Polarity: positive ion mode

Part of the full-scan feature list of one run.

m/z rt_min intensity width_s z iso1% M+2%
684.630 17.10 4.7e1 8 - - -
399.298 17.10 3.6e1 3 - - -
484.480 17.10 2.9e1 7 - - -
504.449 17.10 2.6e1 6 - - -
693.699 17.10 2.4e1 7 - - -
702.683 17.11 5.2e1 13 - - -
512.504 17.11 5.1e1 10 - - -
603.557 17.11 5.0e1 8 - - -
532.482 17.11 4.1e1 15 - - -
482.469 17.11 3.6e1 11 - - -
443.332 17.11 3.4e1 8 - - -
722.728 17.11 3.3e1 8 - - -
827.399 17.11 2.6e1 5 - - -
530.841 17.11 2.1e1 4 - - -
867.438 17.11 1.8e1 4 - - -
586.531 17.12 6.2e1 11 - - -
563.525 17.12 5.4e1 10 - - -
506.470 17.12 4.3e1 22 - - -
326.875 17.12 1.7e1 4 - - -
555.431 17.12 1.7e1 3 - - -
583.595 17.12 5.9e1 10 - - -
600.544 17.12 5.6e1 8 - - -
498.494 17.12 5.0e1 10 - - -
629.574 17.12 4.7e1 11 - - -
393.302 17.12 3.6e1 8 - - -
514.528 17.12 3.4e1 4 - - -
495.459 17.12 2.0e1 12 - - -
508.483 17.13 5.3e1 7 - - -
570.591 17.13 4.7e1 7 - - -
601.544 17.13 4.7e1 9 - - -
670.626 17.13 4.5e1 10 - - -
368.385 17.13 3.3e1 5 - - -
730.712 17.13 3.3e1 16 - - -
710.652 17.13 3.1e1 5 - - -
598.512 17.13 3.0e1 9 - - -
504.439 17.13 2.7e1 5 - - -
186.149 17.13 1.9e1 5 - - -
391.291 17.13 1.4e1 5 - - -
725.673 17.13 1.1e1 2 - - -
572.501 17.14 4.1e1 6 - - -
533.478 17.14 3.4e1 7 - - -
666.824 17.14 2.4e1 5 - - -
565.539 17.15 6.5e1 5 - - -
496.488 17.15 4.8e1 10 - - -
714.677 17.15 4.1e1 9 - - -
673.872 17.15 1.8e1 6 - - -
579.552 17.16 6.1e1 5 - - -
577.547 17.16 5.9e1 12 - - -
597.605 17.16 5.5e1 8 - - -
549.517 17.16 4.5e1 10 - - -
587.519 17.16 3.9e1 5 - - -
575.530 17.17 5.5e1 5 - - -
146.984 17.17 3.8e1 11 - - -
802.790 17.17 3.0e1 8 - - -
736.771 17.17 2.1e1 5 - - -
619.588 17.17 6.7e1 19 - - -
617.584 17.17 5.2e1 5 - - -
720.709 17.17 4.1e1 10 - - -
422.337 17.17 3.6e1 3 - - -
355.277 17.17 2.4e1 15 - - -
339.351 17.17 2.2e1 2 - - -
560.511 17.18 6.5e1 9 - - -
520.485 17.18 5.0e1 3 - - -
586.521 17.18 4.8e1 3 - - -
659.618 17.18 4.7e1 3 - - -
542.550 17.18 4.6e1 5 - - -
585.515 17.18 4.2e1 5 - - -
545.469 17.18 2.8e1 3 - - -
854.453 17.18 2.7e1 4 - - -
341.263 17.18 2.1e1 7 - - -
476.416 17.18 1.6e1 5 - - -
522.494 17.19 6.6e1 19 - - -
628.567 17.19 6.5e1 5 - - -
631.581 17.19 5.7e1 8 - - -
692.690 17.19 5.4e1 5 - - -
675.657 17.19 4.7e1 8 - - -
532.470 17.19 4.5e1 4 - - -
770.850 17.19 4.2e1 7 - - -
714.690 17.19 3.7e1 6 - - -
575.414 17.19 3.7e1 4 - - -
906.810 17.19 2.7e1 11 - - -
671.604 17.19 2.5e1 4 - - -
938.754 17.19 2.5e1 7 - - -
447.895 17.19 2.2e1 4 - - -
702.668 17.20 5.6e1 4 - - -
441.303 17.20 5.5e1 8 - - -
413.271 17.20 5.5e1 13 - - -
601.531 17.20 4.8e1 8 - - -
569.582 17.20 4.4e1 6 - - -
547.495 17.20 3.7e1 3 - - -
519.476 17.20 2.4e1 4 - - -
738.687 17.20 2.2e1 4 - - -
470.464 17.20 1.7e1 3 - - -
877.840 17.20 1.6e1 4 - - -
598.626 17.21 4.1e1 5 - - -
494.462 17.21 3.8e1 21 - - -
706.701 17.21 3.8e1 5 - - -
679.678 17.21 3.7e1 6 - - -
696.631 17.21 3.6e1 10 - - -
401.933 17.21 3.6e1 8 - - -
728.698 17.21 3.2e1 5 - - -
741.874 17.21 3.1e1 12 - - -
633.602 17.22 6.1e1 13 - - -
637.624 17.22 5.9e1 4 - - -
544.488 17.22 4.9e1 7 - - -
661.643 17.22 4.7e1 3 - - -
657.606 17.22 3.9e1 6 - - -
527.542 17.22 2.8e1 5 - - -
500.522 17.22 2.1e1 7 - - -
505.441 17.22 2.1e1 5 - - -
935.532 17.22 2.1e1 6 - - -
326.881 17.22 1.8e1 6 - - -
217.103 17.22 1.6e1 6 - - -
498.894 17.23 5.7e1 6 - - -
795.493 17.23 5.2e1 3 - - -
508.477 17.23 4.6e1 5 - - -
703.668 17.23 3.2e1 11 - - -
974.795 17.23 2.3e1 6 - - -
516.456 17.23 2.1e1 4 - - -
787.815 17.23 1.8e1 5 - - -
1042.782 17.23 1.3e1 3 - - -
688.662 17.23 6.5e1 10 - - -
686.654 17.23 5.8e1 10 - - -
512.512 17.23 5.6e1 4 - - -
537.510 17.23 4.4e1 8 - - -
541.538 17.23 3.9e1 6 - - -
492.448 17.23 3.3e1 9 - - -
369.285 17.23 1.4e1 4 - - -
539.533 17.24 4.4e1 4 - - -
103.953 17.24 2.3e1 6 - - -
583.592 17.25 4.6e1 4 - - -
777.524 17.25 4.6e1 6 - - -
673.621 17.25 4.4e1 5 - - -
838.841 17.25 4.2e1 13 - - -
712.664 17.25 3.6e1 6 - - -
518.466 17.25 3.5e1 14 - - -
509.483 17.25 2.8e1 13 - - -
774.555 17.25 2.4e1 5 - - -
726.694 17.25 2.1e1 4 - - -
696.513 17.26 6.1e1 4 - - -
1083.766 17.26 5.9e1 6 1 64 -
651.636 17.26 5.3e1 7 - - -
684.641 17.26 5.1e1 6 - - -
687.679 17.26 3.5e1 5 - - -
974.814 17.26 3.0e1 7 - - -
724.660 17.26 2.6e1 3 - - -
954.598 17.26 1.8e1 6 - - -
909.774 17.26 1.6e1 6 - - -
1347.870 17.27 5.0e1 6 - - -
639.647 17.27 4.2e1 5 - - -
645.613 17.27 4.1e1 5 - - -
778.529 17.27 3.6e1 5 - - -
748.533 17.27 3.6e1 3 - - -
737.530 17.27 2.7e1 4 - - -
734.775 17.28 4.9e1 4 - - -
443.329 17.28 4.2e1 12 - - -
558.494 17.28 3.9e1 3 - - -
523.506 17.28 3.8e1 4 - - -
766.523 17.28 3.5e1 3 - - -
587.514 17.28 3.4e1 6 - - -
484.486 17.28 2.9e1 4 - - -
809.860 17.28 2.6e1 6 - - -
143.069 17.28 1.6e1 9 - - -
770.831 17.28 6.2e1 6 - - -
700.664 17.28 5.0e1 5 - - -
469.920 17.28 3.9e1 8 - - -
537.916 17.28 2.8e1 6 - - -
503.422 17.28 1.8e1 6 - - -
672.638 17.29 6.1e1 4 - - -
647.630 17.29 5.1e1 5 - - -
802.780 17.29 3.2e1 4 - - -
754.415 17.29 2.6e1 5 - - -
628.576 17.30 5.7e1 8 - - -
677.670 17.30 5.1e1 14 - - -
597.611 17.30 4.8e1 5 - - -
654.614 17.30 4.8e1 6 - - -
721.558 17.30 4.4e1 2 - - -
547.502 17.30 4.3e1 9 - - -
544.481 17.30 3.1e1 3 - - -
744.725 17.30 3.1e1 4 - - -
476.418 17.30 1.8e1 4 - - -
560.504 17.31 5.4e1 3 - - -
601.539 17.31 4.6e1 4 - - -
716.688 17.31 4.2e1 5 - - -
599.516 17.31 4.1e1 5 - - -
498.497 17.31 3.7e1 5 - - -
511.504 17.31 3.0e1 5 - - -
772.769 17.31 1.6e1 5 - - -
583.596 17.32 4.6e1 5 - - -
496.480 17.32 4.3e1 5 - - -
643.594 17.32 3.7e1 14 - - -
561.499 17.32 3.5e1 6 - - -
523.491 17.32 3.0e1 5 - - -
583.879 17.32 1.6e1 4 - - -
508.484 17.33 5.1e1 7 - - -
611.621 17.33 4.4e1 9 - - -
673.884 17.33 2.6e1 6 - - -
546.492 17.34 4.8e1 4 - - -
732.731 17.34 4.4e1 13 - - -
667.579 17.34 2.0e1 4 - - -
